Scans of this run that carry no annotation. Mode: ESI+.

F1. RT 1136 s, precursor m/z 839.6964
<ms2>
<p x="541.380" height="105"/>
<p x="542.445" height="113"/>
<p x="546.460" height="86"/>
<p x="572.442" height="115"/>
<p x="597.459" height="191"/>
<p x="598.440" height="276"/>
<p x="600.532" height="106"/>
<p x="804.457" height="142"/>
<p x="821.543" height="93"/>
<p x="822.561" height="1000"/>
</ms2>

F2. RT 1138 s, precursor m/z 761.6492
<ms2>
<p x="183.920" height="591"/>
<p x="185.112" height="110"/>
<p x="463.246" height="200"/>
<p x="464.388" height="230"/>
<p x="466.507" height="73"/>
<p x="572.551" height="94"/>
<p x="574.598" height="252"/>
<p x="600.596" height="426"/>
<p x="726.687" height="103"/>
<p x="744.487" height="1000"/>
</ms2>

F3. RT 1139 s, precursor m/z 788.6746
<ms2>
<p x="183.965" height="1000"/>
<p x="491.253" height="118"/>
<p x="517.198" height="48"/>
<p x="519.403" height="76"/>
<p x="573.515" height="162"/>
<p x="599.414" height="145"/>
<p x="600.483" height="49"/>
<p x="601.440" height="130"/>
<p x="753.453" height="61"/>
<p x="771.476" height="521"/>
</ms2>

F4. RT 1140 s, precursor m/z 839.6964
<ms2>
<p x="542.376" height="113"/>
<p x="544.383" height="85"/>
<p x="572.404" height="109"/>
<p x="596.422" height="63"/>
<p x="597.398" height="157"/>
<p x="598.454" height="263"/>
<p x="600.432" height="125"/>
<p x="804.549" height="144"/>
<p x="821.619" height="87"/>
<p x="822.514" height="1000"/>
</ms2>

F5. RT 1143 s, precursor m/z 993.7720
<ms2>
<p x="267.159" height="86"/>
<p x="293.149" height="38"/>
<p x="311.151" height="35"/>
<p x="364.210" height="100"/>
<p x="390.232" height="169"/>
<p x="648.431" height="322"/>
<p x="673.464" height="55"/>
<p x="674.448" height="1000"/>
<p x="975.769" height="28"/>
<p x="976.628" height="328"/>
</ms2>

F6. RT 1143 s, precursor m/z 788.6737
<ms2>
<p x="183.963" height="1000"/>
<p x="489.117" height="64"/>
<p x="491.328" height="166"/>
<p x="547.505" height="60"/>
<p x="571.312" height="66"/>
<p x="573.602" height="112"/>
<p x="599.492" height="109"/>
<p x="601.453" height="80"/>
<p x="753.516" height="51"/>
<p x="771.516" height="604"/>
</ms2>

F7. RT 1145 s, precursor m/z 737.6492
<ms2>
<p x="263.158" height="58"/>
<p x="439.342" height="415"/>
<p x="440.332" height="540"/>
<p x="463.345" height="416"/>
<p x="464.341" height="813"/>
<p x="466.405" height="67"/>
<p x="575.430" height="265"/>
<p x="576.437" height="1000"/>
<p x="720.261" height="89"/>
<p x="720.767" height="70"/>
</ms2>

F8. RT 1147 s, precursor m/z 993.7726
<ms2>
<p x="267.239" height="87"/>
<p x="293.172" height="33"/>
<p x="311.253" height="33"/>
<p x="364.232" height="111"/>
<p x="390.286" height="187"/>
<p x="648.399" height="320"/>
<p x="673.326" height="50"/>
<p x="674.436" height="1000"/>
<p x="676.419" height="30"/>
<p x="976.593" height="345"/>
</ms2>

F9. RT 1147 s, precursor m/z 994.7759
<ms2>
<p x="267.214" height="90"/>
<p x="311.179" height="47"/>
<p x="364.238" height="132"/>
<p x="390.274" height="195"/>
<p x="648.391" height="360"/>
<p x="649.447" height="102"/>
<p x="674.441" height="1000"/>
<p x="675.419" height="379"/>
<p x="976.646" height="303"/>
<p x="977.699" height="154"/>
</ms2>

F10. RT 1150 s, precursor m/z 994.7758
<ms2>
<p x="267.174" height="83"/>
<p x="364.213" height="114"/>
<p x="390.248" height="169"/>
<p x="648.390" height="272"/>
<p x="649.360" height="105"/>
<p x="674.430" height="1000"/>
<p x="675.433" height="263"/>
<p x="676.433" height="36"/>
<p x="976.588" height="269"/>
<p x="977.549" height="155"/>
</ms2>

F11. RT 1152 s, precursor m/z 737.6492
<ms2>
<p x="263.138" height="58"/>
<p x="438.411" height="64"/>
<p x="439.310" height="480"/>
<p x="440.335" height="607"/>
<p x="463.357" height="586"/>
<p x="464.347" height="779"/>
<p x="466.435" height="72"/>
<p x="575.565" height="306"/>
<p x="576.473" height="1000"/>
<p x="720.468" height="165"/>
</ms2>

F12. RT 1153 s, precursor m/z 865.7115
<ms2>
<p x="568.389" height="96"/>
<p x="570.494" height="89"/>
<p x="572.469" height="128"/>
<p x="596.547" height="104"/>
<p x="597.495" height="82"/>
<p x="598.513" height="202"/>
<p x="599.628" height="84"/>
<p x="609.372" height="85"/>
<p x="830.642" height="112"/>
<p x="848.516" height="1000"/>
</ms2>

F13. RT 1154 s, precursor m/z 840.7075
<ms2>
<p x="543.403" height="134"/>
<p x="545.366" height="122"/>
<p x="569.507" height="45"/>
<p x="571.391" height="91"/>
<p x="573.526" height="55"/>
<p x="597.413" height="139"/>
<p x="599.405" height="263"/>
<p x="601.415" height="47"/>
<p x="805.522" height="122"/>
<p x="823.524" height="1000"/>
</ms2>

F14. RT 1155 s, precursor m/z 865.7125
<ms2>
<p x="568.603" height="83"/>
<p x="570.535" height="130"/>
<p x="572.480" height="112"/>
<p x="597.416" height="162"/>
<p x="598.429" height="225"/>
<p x="599.522" height="92"/>
<p x="600.619" height="121"/>
<p x="830.539" height="100"/>
<p x="847.608" height="96"/>
<p x="848.667" height="1000"/>
</ms2>

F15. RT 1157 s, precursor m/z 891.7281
<ms2>
<p x="546.435" height="79"/>
<p x="572.429" height="92"/>
<p x="593.443" height="109"/>
<p x="594.456" height="193"/>
<p x="595.356" height="163"/>
<p x="596.409" height="227"/>
<p x="597.428" height="200"/>
<p x="598.420" height="320"/>
<p x="873.636" height="126"/>
<p x="874.582" height="1000"/>
</ms2>

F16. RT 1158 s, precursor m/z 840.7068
<ms2>
<p x="543.456" height="156"/>
<p x="545.396" height="142"/>
<p x="569.655" height="46"/>
<p x="571.406" height="101"/>
<p x="573.463" height="103"/>
<p x="597.463" height="150"/>
<p x="599.422" height="235"/>
<p x="601.673" height="65"/>
<p x="805.690" height="111"/>
<p x="823.570" height="1000"/>
</ms2>

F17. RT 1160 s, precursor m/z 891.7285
<ms2>
<p x="546.538" height="101"/>
<p x="593.494" height="99"/>
<p x="595.408" height="164"/>
<p x="596.451" height="283"/>
<p x="597.506" height="144"/>
<p x="598.462" height="266"/>
<p x="611.488" height="156"/>
<p x="635.553" height="150"/>
<p x="873.665" height="115"/>
<p x="874.594" height="1000"/>
</ms2>

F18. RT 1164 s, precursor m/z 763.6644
<ms2>
<p x="184.027" height="268"/>
<p x="463.405" height="240"/>
<p x="464.235" height="401"/>
<p x="465.337" height="361"/>
<p x="466.388" height="521"/>
<p x="574.361" height="236"/>
<p x="576.515" height="313"/>
<p x="601.484" height="274"/>
<p x="602.506" height="848"/>
<p x="746.448" height="1000"/>
</ms2>

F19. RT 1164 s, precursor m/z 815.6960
<ms2>
<p x="517.370" height="155"/>
<p x="518.405" height="137"/>
<p x="573.451" height="135"/>
<p x="574.479" height="128"/>
<p x="598.451" height="112"/>
<p x="599.432" height="201"/>
<p x="600.458" height="265"/>
<p x="780.561" height="106"/>
<p x="797.523" height="294"/>
<p x="798.527" height="1000"/>
</ms2>

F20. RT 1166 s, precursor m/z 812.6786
<ms2>
<p x="333.030" height="627"/>
<p x="467.323" height="540"/>
<p x="491.299" height="707"/>
<p x="515.466" height="647"/>
<p x="519.686" height="591"/>
<p x="545.456" height="679"/>
<p x="571.440" height="882"/>
<p x="597.503" height="642"/>
<p x="615.504" height="496"/>
<p x="795.653" height="1000"/>
</ms2>

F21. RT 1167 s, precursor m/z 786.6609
<ms2>
<p x="184.045" height="1000"/>
<p x="491.305" height="127"/>
<p x="513.409" height="175"/>
<p x="521.420" height="194"/>
<p x="533.223" height="198"/>
<p x="545.441" height="142"/>
<p x="569.527" height="93"/>
<p x="571.743" height="250"/>
<p x="599.466" height="279"/>
<p x="769.385" height="577"/>
</ms2>

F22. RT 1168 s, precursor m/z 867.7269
<ms2>
<p x="569.403" height="263"/>
<p x="570.390" height="130"/>
<p x="571.435" height="188"/>
<p x="572.394" height="127"/>
<p x="595.414" height="117"/>
<p x="597.464" height="158"/>
<p x="598.459" height="135"/>
<p x="599.424" height="176"/>
<p x="849.617" height="1000"/>
<p x="850.614" height="911"/>
</ms2>

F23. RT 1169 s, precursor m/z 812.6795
<ms2>
<p x="468.172" height="371"/>
<p x="518.978" height="378"/>
<p x="519.684" height="773"/>
<p x="539.512" height="608"/>
<p x="547.392" height="434"/>
<p x="571.732" height="372"/>
<p x="598.534" height="252"/>
<p x="599.381" height="812"/>
<p x="777.468" height="429"/>
<p x="795.473" height="1000"/>
</ms2>

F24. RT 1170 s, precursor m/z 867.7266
<ms2>
<p x="569.380" height="166"/>
<p x="570.373" height="107"/>
<p x="571.386" height="130"/>
<p x="572.395" height="112"/>
<p x="597.397" height="118"/>
<p x="598.456" height="99"/>
<p x="599.458" height="99"/>
<p x="832.596" height="100"/>
<p x="849.522" height="436"/>
<p x="850.573" height="1000"/>
</ms2>

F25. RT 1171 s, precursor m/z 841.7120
<ms2>
<p x="544.405" height="102"/>
<p x="546.464" height="91"/>
<p x="572.433" height="91"/>
<p x="597.465" height="87"/>
<p x="598.490" height="117"/>
<p x="599.477" height="161"/>
<p x="600.401" height="204"/>
<p x="806.544" height="98"/>
<p x="823.544" height="237"/>
<p x="824.547" height="1000"/>
</ms2>

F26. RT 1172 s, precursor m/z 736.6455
<ms2>
<p x="319.317" height="69"/>
<p x="437.413" height="41"/>
<p x="439.437" height="764"/>
<p x="463.311" height="987"/>
<p x="465.219" height="99"/>
<p x="491.418" height="49"/>
<p x="519.270" height="36"/>
<p x="575.455" height="1000"/>
<p x="719.010" height="86"/>
<p x="719.526" height="67"/>
</ms2>

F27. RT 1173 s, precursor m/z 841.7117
<ms2>
<p x="543.394" height="79"/>
<p x="544.396" height="95"/>
<p x="546.389" height="85"/>
<p x="574.484" height="85"/>
<p x="598.429" height="118"/>
<p x="599.386" height="116"/>
<p x="600.403" height="217"/>
<p x="806.532" height="123"/>
<p x="823.599" height="147"/>
<p x="824.536" height="1000"/>
</ms2>

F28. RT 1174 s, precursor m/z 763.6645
<ms2>
<p x="184.010" height="208"/>
<p x="463.331" height="250"/>
<p x="464.389" height="361"/>
<p x="465.357" height="431"/>
<p x="466.359" height="503"/>
<p x="574.451" height="183"/>
<p x="576.427" height="353"/>
<p x="601.458" height="242"/>
<p x="602.435" height="917"/>
<p x="746.470" height="1000"/>
</ms2>

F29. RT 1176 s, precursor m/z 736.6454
<ms2>
<p x="263.165" height="58"/>
<p x="437.420" height="102"/>
<p x="439.347" height="779"/>
<p x="463.296" height="972"/>
<p x="465.368" height="104"/>
<p x="519.660" height="26"/>
<p x="575.408" height="1000"/>
<p x="718.230" height="21"/>
<p x="719.395" height="97"/>
</ms2>

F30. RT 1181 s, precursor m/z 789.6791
<ms2>
<p x="183.949" height="788"/>
<p x="491.329" height="122"/>
<p x="492.440" height="275"/>
<p x="494.438" height="153"/>
<p x="548.411" height="115"/>
<p x="574.524" height="337"/>
<p x="600.456" height="206"/>
<p x="602.473" height="174"/>
<p x="754.587" height="200"/>
<p x="772.573" height="1000"/>
</ms2>

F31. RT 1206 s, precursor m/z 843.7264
<ms2>
<p x="545.413" height="257"/>
<p x="547.431" height="106"/>
<p x="571.440" height="160"/>
<p x="573.465" height="149"/>
<p x="599.450" height="244"/>
<p x="600.442" height="122"/>
<p x="601.454" height="126"/>
<p x="807.535" height="100"/>
<p x="825.575" height="1000"/>
<p x="826.556" height="449"/>
</ms2>

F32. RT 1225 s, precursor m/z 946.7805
<ms2>
<p x="598.475" height="109"/>
<p x="599.491" height="576"/>
<p x="600.458" height="1000"/>
<p x="601.444" height="435"/>
<p x="624.391" height="98"/>
<p x="647.462" height="177"/>
<p x="648.449" height="328"/>
<p x="649.444" height="233"/>
<p x="928.544" height="634"/>
<p x="929.559" height="724"/>
</ms2>

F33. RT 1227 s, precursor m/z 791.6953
<ms2>
<p x="493.416" height="276"/>
<p x="494.374" height="417"/>
<p x="518.313" height="379"/>
<p x="520.385" height="481"/>
<p x="573.587" height="236"/>
<p x="574.493" height="729"/>
<p x="575.503" height="269"/>
<p x="576.453" height="800"/>
<p x="602.541" height="311"/>
<p x="774.480" height="1000"/>
</ms2>

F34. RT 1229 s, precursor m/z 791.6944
<ms2>
<p x="493.409" height="409"/>
<p x="494.369" height="518"/>
<p x="518.442" height="276"/>
<p x="519.426" height="286"/>
<p x="520.425" height="434"/>
<p x="574.445" height="701"/>
<p x="575.501" height="300"/>
<p x="576.431" height="1000"/>
<p x="602.419" height="311"/>
<p x="774.527" height="932"/>
</ms2>

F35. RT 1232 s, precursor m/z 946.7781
<ms2>
<p x="598.466" height="98"/>
<p x="599.499" height="552"/>
<p x="600.483" height="1000"/>
<p x="601.435" height="347"/>
<p x="647.430" height="122"/>
<p x="648.498" height="332"/>
<p x="649.490" height="179"/>
<p x="910.611" height="85"/>
<p x="928.643" height="746"/>
<p x="929.683" height="497"/>
</ms2>

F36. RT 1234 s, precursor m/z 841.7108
<ms2>
<p x="496.554" height="146"/>
<p x="544.433" height="159"/>
<p x="568.253" height="130"/>
<p x="571.462" height="105"/>
<p x="573.597" height="96"/>
<p x="574.365" height="307"/>
<p x="576.521" height="111"/>
<p x="600.517" height="180"/>
<p x="806.713" height="212"/>
<p x="824.515" height="1000"/>
</ms2>

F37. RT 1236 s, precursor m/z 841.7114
<ms2>
<p x="496.306" height="93"/>
<p x="546.448" height="113"/>
<p x="570.433" height="110"/>
<p x="573.448" height="255"/>
<p x="574.423" height="277"/>
<p x="576.518" height="129"/>
<p x="599.433" height="84"/>
<p x="600.429" height="153"/>
<p x="806.740" height="146"/>
<p x="824.527" height="1000"/>
</ms2>

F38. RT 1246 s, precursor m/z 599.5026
<ms2>
<p x="162.970" height="211"/>
<p x="175.061" height="227"/>
<p x="245.120" height="315"/>
<p x="263.120" height="702"/>
<p x="317.177" height="197"/>
<p x="319.211" height="1000"/>
<p x="337.203" height="412"/>
<p x="338.218" height="199"/>
<p x="339.255" height="211"/>
<p x="525.466" height="221"/>
</ms2>

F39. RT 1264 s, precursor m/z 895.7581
<ms2>
<p x="573.442" height="106"/>
<p x="595.411" height="71"/>
<p x="597.423" height="416"/>
<p x="598.522" height="99"/>
<p x="599.463" height="271"/>
<p x="600.481" height="63"/>
<p x="601.518" height="64"/>
<p x="859.656" height="73"/>
<p x="877.593" height="1000"/>
<p x="878.510" height="469"/>
</ms2>

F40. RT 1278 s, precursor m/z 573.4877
<ms2>
<p x="134.987" height="304"/>
<p x="219.090" height="323"/>
<p x="237.136" height="824"/>
<p x="245.224" height="348"/>
<p x="263.156" height="676"/>
<p x="311.187" height="403"/>
<p x="313.183" height="665"/>
<p x="319.204" height="1000"/>
<p x="337.244" height="521"/>
<p x="499.393" height="334"/>
</ms2>

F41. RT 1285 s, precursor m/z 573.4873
<ms2>
<p x="163.086" height="300"/>
<p x="237.097" height="859"/>
<p x="245.141" height="355"/>
<p x="263.142" height="651"/>
<p x="311.229" height="458"/>
<p x="313.244" height="612"/>
<p x="317.189" height="310"/>
<p x="319.167" height="1000"/>
<p x="337.185" height="562"/>
<p x="499.445" height="368"/>
</ms2>

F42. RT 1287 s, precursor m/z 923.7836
<ms2>
<p x="576.473" height="143"/>
<p x="577.482" height="136"/>
<p x="578.521" height="107"/>
<p x="600.443" height="145"/>
<p x="601.447" height="203"/>
<p x="602.442" height="233"/>
<p x="624.541" height="108"/>
<p x="625.505" height="119"/>
<p x="626.458" height="153"/>
<p x="906.628" height="1000"/>
</ms2>

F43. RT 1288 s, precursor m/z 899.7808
<ms2>
<p x="598.421" height="24"/>
<p x="599.477" height="74"/>
<p x="600.510" height="137"/>
<p x="601.474" height="218"/>
<p x="602.438" height="162"/>
<p x="603.448" height="34"/>
<p x="619.443" height="23"/>
<p x="864.674" height="56"/>
<p x="881.771" height="68"/>
<p x="882.628" height="1000"/>
</ms2>

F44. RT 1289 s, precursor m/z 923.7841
<ms2>
<p x="576.452" height="158"/>
<p x="577.467" height="176"/>
<p x="600.485" height="164"/>
<p x="601.445" height="278"/>
<p x="602.444" height="236"/>
<p x="624.477" height="143"/>
<p x="625.508" height="162"/>
<p x="626.473" height="174"/>
<p x="905.541" height="302"/>
<p x="906.597" height="1000"/>
</ms2>

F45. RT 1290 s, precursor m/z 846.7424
<ms2>
<p x="547.479" height="151"/>
<p x="548.419" height="261"/>
<p x="572.427" height="114"/>
<p x="573.470" height="182"/>
<p x="574.470" height="323"/>
<p x="575.464" height="103"/>
<p x="576.461" height="130"/>
<p x="600.500" height="182"/>
<p x="828.579" height="1000"/>
<p x="829.532" height="204"/>
</ms2>

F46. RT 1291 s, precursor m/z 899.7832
<ms2>
<p x="598.480" height="22"/>
<p x="599.494" height="81"/>
<p x="600.483" height="165"/>
<p x="601.468" height="226"/>
<p x="602.445" height="202"/>
<p x="603.452" height="30"/>
<p x="604.464" height="43"/>
<p x="864.597" height="61"/>
<p x="881.603" height="100"/>
<p x="882.604" height="1000"/>
</ms2>

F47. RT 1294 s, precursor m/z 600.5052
<ms2>
<p x="161.031" height="145"/>
<p x="163.029" height="164"/>
<p x="175.060" height="175"/>
<p x="245.115" height="236"/>
<p x="263.155" height="552"/>
<p x="319.239" height="1000"/>
<p x="320.203" height="229"/>
<p x="337.212" height="278"/>
<p x="339.235" height="138"/>
<p x="525.448" height="153"/>
</ms2>

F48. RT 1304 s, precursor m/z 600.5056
<ms2>
<p x="160.987" height="169"/>
<p x="162.997" height="186"/>
<p x="175.051" height="189"/>
<p x="245.147" height="280"/>
<p x="263.145" height="689"/>
<p x="264.146" height="180"/>
<p x="319.198" height="1000"/>
<p x="320.217" height="299"/>
<p x="337.208" height="288"/>
<p x="525.484" height="186"/>
</ms2>

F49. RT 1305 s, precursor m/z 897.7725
<ms2>
<p x="575.468" height="47"/>
<p x="597.446" height="109"/>
<p x="599.451" height="484"/>
<p x="600.499" height="63"/>
<p x="601.457" height="91"/>
<p x="861.604" height="59"/>
<p x="879.031" height="24"/>
<p x="879.615" height="1000"/>
<p x="880.632" height="209"/>
</ms2>

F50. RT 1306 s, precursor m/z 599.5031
<ms2>
<p x="148.950" height="175"/>
<p x="161.148" height="166"/>
<p x="174.992" height="193"/>
<p x="245.146" height="245"/>
<p x="263.148" height="688"/>
<p x="317.245" height="203"/>
<p x="319.178" height="1000"/>
<p x="337.227" height="363"/>
<p x="339.231" height="277"/>
<p x="525.470" height="167"/>
</ms2>

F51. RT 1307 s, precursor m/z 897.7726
<ms2>
<p x="575.467" height="52"/>
<p x="597.440" height="110"/>
<p x="598.516" height="23"/>
<p x="599.454" height="445"/>
<p x="600.514" height="97"/>
<p x="601.480" height="87"/>
<p x="861.559" height="61"/>
<p x="862.528" height="21"/>
<p x="879.597" height="1000"/>
<p x="880.649" height="285"/>
</ms2>

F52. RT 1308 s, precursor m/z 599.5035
<ms2>
<p x="162.991" height="214"/>
<p x="175.057" height="219"/>
<p x="245.176" height="240"/>
<p x="263.151" height="578"/>
<p x="317.201" height="200"/>
<p x="319.196" height="1000"/>
<p x="337.232" height="434"/>
<p x="339.219" height="219"/>
<p x="525.402" height="242"/>
<p x="543.577" height="195"/>
</ms2>

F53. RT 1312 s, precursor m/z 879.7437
<ms2>
<p x="339.300" height="79"/>
<p x="523.400" height="135"/>
<p x="525.482" height="116"/>
<p x="543.362" height="80"/>
<p x="597.461" height="745"/>
<p x="599.487" height="1000"/>
<p x="623.428" height="89"/>
<p x="767.552" height="98"/>
<p x="781.514" height="114"/>
<p x="861.605" height="603"/>
</ms2>

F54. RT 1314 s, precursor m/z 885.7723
<ms2>
<p x="450.150" height="258"/>
<p x="537.324" height="238"/>
<p x="571.451" height="289"/>
<p x="588.483" height="315"/>
<p x="601.666" height="666"/>
<p x="602.631" height="490"/>
<p x="603.680" height="271"/>
<p x="629.546" height="251"/>
<p x="867.609" height="740"/>
<p x="868.742" height="1000"/>
</ms2>

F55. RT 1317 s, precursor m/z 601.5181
<ms2>
<p x="162.982" height="253"/>
<p x="245.086" height="305"/>
<p x="263.150" height="806"/>
<p x="264.148" height="264"/>
<p x="265.170" height="696"/>
<p x="319.211" height="1000"/>
<p x="320.178" height="596"/>
<p x="337.231" height="283"/>
<p x="339.233" height="339"/>
<p x="527.407" height="299"/>
</ms2>

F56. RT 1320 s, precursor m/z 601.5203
<ms2>
<p x="162.996" height="251"/>
<p x="245.176" height="267"/>
<p x="263.128" height="767"/>
<p x="264.120" height="240"/>
<p x="265.184" height="694"/>
<p x="319.182" height="1000"/>
<p x="320.201" height="395"/>
<p x="337.249" height="246"/>
<p x="339.228" height="344"/>
<p x="527.445" height="299"/>
</ms2>

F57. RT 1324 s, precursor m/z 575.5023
<ms2>
<p x="148.952" height="218"/>
<p x="163.011" height="232"/>
<p x="237.100" height="253"/>
<p x="239.042" height="302"/>
<p x="245.112" height="318"/>
<p x="263.127" height="757"/>
<p x="265.230" height="215"/>
<p x="313.217" height="534"/>
<p x="319.195" height="1000"/>
<p x="501.416" height="285"/>
</ms2>

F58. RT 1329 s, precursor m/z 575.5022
<ms2>
<p x="149.102" height="199"/>
<p x="163.048" height="244"/>
<p x="175.053" height="194"/>
<p x="239.029" height="237"/>
<p x="245.140" height="362"/>
<p x="263.158" height="669"/>
<p x="265.172" height="231"/>
<p x="313.256" height="549"/>
<p x="319.196" height="1000"/>
<p x="501.381" height="274"/>
</ms2>

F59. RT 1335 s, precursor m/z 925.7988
<ms2>
<p x="576.615" height="76"/>
<p x="577.563" height="163"/>
<p x="602.366" height="132"/>
<p x="604.449" height="88"/>
<p x="625.608" height="214"/>
<p x="626.628" height="130"/>
<p x="627.499" height="72"/>
<p x="628.586" height="117"/>
<p x="890.817" height="103"/>
<p x="908.619" height="1000"/>
</ms2>

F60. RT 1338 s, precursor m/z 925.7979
<ms2>
<p x="600.593" height="91"/>
<p x="602.472" height="208"/>
<p x="603.361" height="105"/>
<p x="604.599" height="182"/>
<p x="625.620" height="107"/>
<p x="627.628" height="96"/>
<p x="628.443" height="83"/>
<p x="652.556" height="71"/>
<p x="890.748" height="81"/>
<p x="908.606" height="1000"/>
</ms2>

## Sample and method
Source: Mus musculus
MS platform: LTQ-FT Thermo Scientific
Run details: method: TG positive mode LC-MS, LTQ ion trap; treatment: fasted, normal chow diet; material: hepatocyte lipid droplets; genotype: wild type
Dataset: MetaboLights MTBLS26 - GNPS Lipidomic analysis of lipid droplets from murine hepatocytes reveals distinct signatures for nutritional stress.
